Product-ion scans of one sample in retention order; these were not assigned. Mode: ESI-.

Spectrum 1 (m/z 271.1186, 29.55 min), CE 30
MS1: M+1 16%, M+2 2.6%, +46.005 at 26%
183.849(44) 271.119(100)

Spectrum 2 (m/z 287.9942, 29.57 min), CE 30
51.704(10) 53.633(8) 59.014(100) 83.471(9) 110.496(9) 227.973(13)

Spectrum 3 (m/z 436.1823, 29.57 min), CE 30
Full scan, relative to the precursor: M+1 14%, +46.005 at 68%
61.988(100) 152.828(22) 332.888(25) 420.494(21)

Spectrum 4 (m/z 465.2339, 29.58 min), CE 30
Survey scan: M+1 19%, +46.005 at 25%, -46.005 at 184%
61.988(100) 87.624(53) 115.440(57)

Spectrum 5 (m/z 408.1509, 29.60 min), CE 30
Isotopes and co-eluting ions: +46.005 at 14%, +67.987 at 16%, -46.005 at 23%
56.672(26) 61.182(23) 61.988(100) 89.591(30)

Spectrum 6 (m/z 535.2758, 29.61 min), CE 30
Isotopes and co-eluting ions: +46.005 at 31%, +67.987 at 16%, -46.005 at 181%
61.989(89) 97.066(100) 100.934(89) 364.055(90)

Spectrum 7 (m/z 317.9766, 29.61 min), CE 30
59.014(100) 87.009(26) 99.045(33) 235.974(76)

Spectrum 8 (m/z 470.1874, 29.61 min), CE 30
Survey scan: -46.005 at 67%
61.988(100) 79.896(15) 348.059(15) 396.249(16)

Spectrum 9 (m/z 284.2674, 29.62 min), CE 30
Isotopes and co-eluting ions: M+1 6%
50.073(12) 66.766(11) 67.562(10) 84.159(10) 97.552(11) 117.787(10) 284.267(100)

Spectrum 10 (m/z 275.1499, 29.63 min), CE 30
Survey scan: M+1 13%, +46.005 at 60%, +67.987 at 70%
59.014(88) 62.347(43) 72.676(43) 108.680(47) 118.051(39) 119.444(41) 142.761(40) 275.148(100)

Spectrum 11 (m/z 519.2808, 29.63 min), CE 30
59.014(100) 78.917(59) 158.976(56) 162.209(62) 347.677(54)

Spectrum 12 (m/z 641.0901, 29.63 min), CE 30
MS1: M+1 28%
68.003(43) 94.997(100) 200.301(47) 271.507(49) 419.569(57) 517.641(52)

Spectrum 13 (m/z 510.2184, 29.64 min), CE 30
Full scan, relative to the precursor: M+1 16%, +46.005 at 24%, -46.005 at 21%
59.574(22) 60.275(21) 61.988(100) 62.780(20) 73.401(21) 75.265(24) 75.337(22) 91.637(22) 130.740(22) 246.360(23) 293.151(22) 297.279(21) 321.563(22)

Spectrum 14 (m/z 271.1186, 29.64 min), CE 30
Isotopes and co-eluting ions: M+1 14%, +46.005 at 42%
87.009(56) 271.120(100)

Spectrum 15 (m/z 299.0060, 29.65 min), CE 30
59.014(18) 87.009(11) 113.060(9) 183.068(10) 217.003(100)

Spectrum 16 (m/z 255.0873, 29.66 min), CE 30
255.086(1) 255.162(1) 255.197(10) 255.233(100) 255.260(2)

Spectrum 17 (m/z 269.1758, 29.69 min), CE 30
225.150(59) 269.179(100)

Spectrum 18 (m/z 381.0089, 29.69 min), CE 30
50.590(17) 61.988(27) 68.469(16) 141.368(17) 180.740(18) 216.981(21) 217.002(100) 282.548(18)

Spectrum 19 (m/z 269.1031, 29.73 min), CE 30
198.884(100)

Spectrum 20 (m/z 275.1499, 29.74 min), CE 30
58.834(51) 59.014(89) 206.277(36) 228.999(38) 275.152(100)

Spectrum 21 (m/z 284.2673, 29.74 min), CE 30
59.492(10) 87.995(10) 100.398(11) 115.630(10) 156.702(11) 284.267(100)

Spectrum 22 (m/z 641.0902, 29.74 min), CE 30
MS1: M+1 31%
70.287(61) 94.997(100) 100.934(99) 158.976(71) 276.429(46)

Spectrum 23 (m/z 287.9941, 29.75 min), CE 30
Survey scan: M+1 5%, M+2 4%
59.014(100) 100.919(10) 196.043(10)

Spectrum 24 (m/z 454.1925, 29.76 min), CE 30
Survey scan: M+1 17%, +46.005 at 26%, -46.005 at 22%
61.988(100) 75.387(25) 133.697(20) 151.627(18) 255.354(20) 303.073(18)

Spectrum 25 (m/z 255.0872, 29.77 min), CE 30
255.123(1) 255.197(12) 255.232(100) 255.260(1) 255.269(1)

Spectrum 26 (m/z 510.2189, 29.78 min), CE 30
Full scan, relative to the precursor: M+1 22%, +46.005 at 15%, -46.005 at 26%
61.257(24) 61.988(100) 62.105(20) 78.670(22) 110.509(21) 139.052(21) 220.529(26)

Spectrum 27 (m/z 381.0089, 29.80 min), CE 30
61.988(25) 127.923(16) 217.002(100) 238.750(17)

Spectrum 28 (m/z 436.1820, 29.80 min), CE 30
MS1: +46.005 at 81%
61.988(100) 89.867(21) 246.842(16) 256.726(16) 299.132(18)

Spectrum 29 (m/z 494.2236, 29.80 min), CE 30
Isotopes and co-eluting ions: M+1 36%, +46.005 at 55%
59.014(20) 61.988(100) 73.075(16) 88.020(20)

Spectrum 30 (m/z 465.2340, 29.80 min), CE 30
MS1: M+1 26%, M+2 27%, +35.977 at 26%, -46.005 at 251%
61.988(100) 67.975(67) 75.879(77) 130.125(51)

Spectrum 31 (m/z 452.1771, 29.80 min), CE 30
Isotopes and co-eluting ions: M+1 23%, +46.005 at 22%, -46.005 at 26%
52.526(18) 57.415(17) 61.894(17) 61.988(100) 64.832(18) 70.954(17) 85.286(19) 89.787(20) 280.368(21)

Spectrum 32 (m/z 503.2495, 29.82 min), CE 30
59.014(100) 61.988(88) 113.061(43) 377.076(40)

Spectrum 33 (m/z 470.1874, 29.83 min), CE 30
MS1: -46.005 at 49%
56.338(23) 61.988(100) 274.093(27)

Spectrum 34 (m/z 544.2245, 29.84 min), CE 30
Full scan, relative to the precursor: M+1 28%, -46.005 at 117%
61.988(100) 64.811(32) 74.971(35) 83.414(38) 148.874(34) 167.314(32) 236.381(34) 287.483(38)

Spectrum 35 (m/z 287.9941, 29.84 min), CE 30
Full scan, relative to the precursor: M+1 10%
59.014(100) 60.082(12) 68.070(13) 227.973(19)

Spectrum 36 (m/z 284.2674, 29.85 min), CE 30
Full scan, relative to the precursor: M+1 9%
52.580(9) 53.539(8) 59.014(9) 59.298(8) 89.987(9) 110.338(10) 273.630(9) 284.267(100)

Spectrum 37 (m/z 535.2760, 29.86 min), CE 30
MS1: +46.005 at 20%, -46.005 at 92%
59.014(79) 61.988(100) 101.139(74) 359.877(80) 439.047(85)

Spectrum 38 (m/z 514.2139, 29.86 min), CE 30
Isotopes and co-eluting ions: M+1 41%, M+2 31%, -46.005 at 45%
61.988(100) 78.586(30) 90.048(28) 131.257(25) 186.682(25) 293.382(29) 381.490(26)

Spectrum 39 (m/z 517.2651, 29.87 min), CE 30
100.934(100) 207.137(71) 284.342(69) 326.847(70)

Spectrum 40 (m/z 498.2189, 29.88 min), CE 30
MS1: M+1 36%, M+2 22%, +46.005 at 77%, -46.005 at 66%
61.988(100) 71.328(27) 71.435(30) 125.722(32) 149.147(33) 205.347(38) 448.362(29)

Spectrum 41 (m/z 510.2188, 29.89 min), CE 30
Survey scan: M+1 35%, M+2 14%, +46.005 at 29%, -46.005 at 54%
61.988(100) 151.078(28) 239.222(21) 249.845(22)

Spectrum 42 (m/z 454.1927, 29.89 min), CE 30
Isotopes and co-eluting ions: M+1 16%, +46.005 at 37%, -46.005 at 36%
50.985(27) 59.871(31) 61.988(100) 93.241(28) 109.736(34) 171.898(31)

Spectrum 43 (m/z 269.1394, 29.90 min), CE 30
64.039(100)

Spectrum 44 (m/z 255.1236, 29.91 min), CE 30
173.045(88) 255.125(100)

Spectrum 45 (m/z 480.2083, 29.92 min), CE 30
59.014(43) 59.020(42) 61.988(100) 87.009(42) 119.880(42) 441.265(43)

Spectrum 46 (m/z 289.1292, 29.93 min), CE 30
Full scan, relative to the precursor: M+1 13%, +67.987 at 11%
59.014(100) 63.603(24) 289.131(56)

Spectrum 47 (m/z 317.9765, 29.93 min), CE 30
59.014(100) 99.045(23) 143.072(19) 235.976(69)

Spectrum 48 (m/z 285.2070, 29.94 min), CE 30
59.014(89) 285.207(100)

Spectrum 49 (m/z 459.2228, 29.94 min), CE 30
59.014(100) 332.220(39) 386.106(32) 415.062(32) 459.229(60)

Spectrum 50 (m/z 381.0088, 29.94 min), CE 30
59.112(16) 61.988(26) 65.861(15) 68.316(15) 72.575(18) 121.030(17) 217.002(100) 258.374(18)

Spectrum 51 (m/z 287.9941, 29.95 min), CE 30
59.014(100) 203.974(12) 227.973(18)

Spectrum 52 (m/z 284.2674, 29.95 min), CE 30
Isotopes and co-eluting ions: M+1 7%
59.014(13) 121.030(11) 216.780(10) 250.274(9) 284.267(100)

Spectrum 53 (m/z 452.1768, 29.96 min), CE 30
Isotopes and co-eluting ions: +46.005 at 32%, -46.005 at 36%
50.232(20) 53.647(21) 61.988(100) 69.212(26) 79.586(19) 88.047(21) 400.788(25)

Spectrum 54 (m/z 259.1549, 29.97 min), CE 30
53.947(28) 59.014(97) 87.009(100) 211.047(33) 259.153(64)

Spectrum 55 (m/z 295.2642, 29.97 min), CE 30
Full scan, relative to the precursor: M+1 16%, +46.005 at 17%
147.007(12) 175.850(12) 295.264(100)

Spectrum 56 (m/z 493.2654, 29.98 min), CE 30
59.014(60) 61.988(100) 67.052(45) 223.071(37) 295.760(41)

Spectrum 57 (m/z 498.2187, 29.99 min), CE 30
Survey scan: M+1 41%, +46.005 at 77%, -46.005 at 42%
56.971(20) 61.988(100) 121.103(22) 209.243(20) 268.264(22) 470.270(23) 488.042(20)

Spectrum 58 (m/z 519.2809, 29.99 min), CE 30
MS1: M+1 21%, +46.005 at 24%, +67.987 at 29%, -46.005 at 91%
61.988(100) 64.006(73) 100.934(74) 125.080(82) 167.148(86) 280.111(72)

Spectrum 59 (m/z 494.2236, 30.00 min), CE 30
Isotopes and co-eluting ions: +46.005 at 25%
59.014(14) 61.988(100) 76.108(13) 99.993(14) 137.139(16) 191.012(12)

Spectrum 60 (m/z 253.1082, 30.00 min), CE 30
100.801(34) 195.929(36) 209.155(100)

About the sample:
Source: Caenorhabditis elegans
Mass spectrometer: Thermo Orbitrap ID-X Tribrid
Study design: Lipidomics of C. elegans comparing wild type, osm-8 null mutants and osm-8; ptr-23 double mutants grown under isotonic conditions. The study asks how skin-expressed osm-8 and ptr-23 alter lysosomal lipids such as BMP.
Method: negative mode lipidomics, C18
Genotype: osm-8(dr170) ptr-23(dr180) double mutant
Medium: NGM plates with OP50, 51 mM NaCl
Time: day 1 adult
Material: whole worms (day 1 adults)
Dataset: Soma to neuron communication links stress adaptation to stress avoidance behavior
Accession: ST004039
